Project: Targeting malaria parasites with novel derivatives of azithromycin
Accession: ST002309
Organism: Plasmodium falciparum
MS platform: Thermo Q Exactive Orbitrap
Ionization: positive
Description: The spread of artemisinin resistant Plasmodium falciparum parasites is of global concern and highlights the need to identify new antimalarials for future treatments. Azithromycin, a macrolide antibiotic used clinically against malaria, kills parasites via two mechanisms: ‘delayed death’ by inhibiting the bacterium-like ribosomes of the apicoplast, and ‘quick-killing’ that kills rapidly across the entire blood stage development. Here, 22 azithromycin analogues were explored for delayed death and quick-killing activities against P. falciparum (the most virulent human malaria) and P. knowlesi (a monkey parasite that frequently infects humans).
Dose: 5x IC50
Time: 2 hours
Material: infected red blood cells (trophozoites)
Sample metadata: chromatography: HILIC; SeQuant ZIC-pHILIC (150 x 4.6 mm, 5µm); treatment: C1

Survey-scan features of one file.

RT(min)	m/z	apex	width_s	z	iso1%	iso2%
7.42	143.118	6.2e4	12	-	-	-
7.46	373.233	1.6e5	6	-	-	-
7.49	92.045	1.3e5	5	-	-	-
7.49	113.585	1.3e5	7	-	-	-
7.53	171.101	1.6e5	3	-	-	-
7.55	452.359	1.2e5	5	-	-	-
7.55	148.097	1.2e5	8	-	-	-
7.58	300.204	8.0e4	13	2	33	-
7.58	431.814	5.6e4	4	-	-	-
7.59	761.587	1.4e5	17	1	62	-
7.59	146.980	8.3e4	26	-	-	-
7.59	116.071	7.6e4	9	-	-	-
7.61	210.118	1.3e5	6	-	-	-
7.61	734.568	5.7e4	14	-	-	-
7.61	460.401	4.2e4	7	-	-	-
7.61	843.301	4.2e4	8	-	-	-
7.61	146.081	3.6e4	6	-	-	-
7.63	272.295	1.4e5	15	-	-	-
7.63	508.847	5.9e4	7	-	-	-
7.63	453.238	5.7e4	11	-	-	-
7.63	612.837	4.7e4	6	-	-	-
7.63	304.248	4.1e4	7	-	-	-
7.63	227.206	3.1e4	10	-	-	-
7.64	601.847	8.5e4	8	-	-	-
7.64	786.599	6.2e4	18	1	49	-
7.64	227.220	5.5e4	9	-	-	-
7.66	789.618	8.7e4	20	-	-	-
7.66	906.774	6.1e4	14	-	-	-
7.67	312.326	1.1e5	18	-	-	-
7.67	816.702	4.8e4	14	-	-	-
7.67	139.050	4.4e4	11	-	-	-
7.67	424.318	3.9e4	17	-	-	-
7.67	435.332	3.4e4	10	-	-	-
7.67	787.667	3.2e4	9	-	-	-
7.69	124.039	1.2e5	18	-	-	-
7.69	142.086	4.2e4	6	-	-	-
7.69	162.076	2.6e4	19	-	-	-
7.71	340.328	8.8e4	8	-	-	-
7.71	340.179	7.2e4	7	-	-	-
7.71	227.132	5.3e4	7	-	-	-
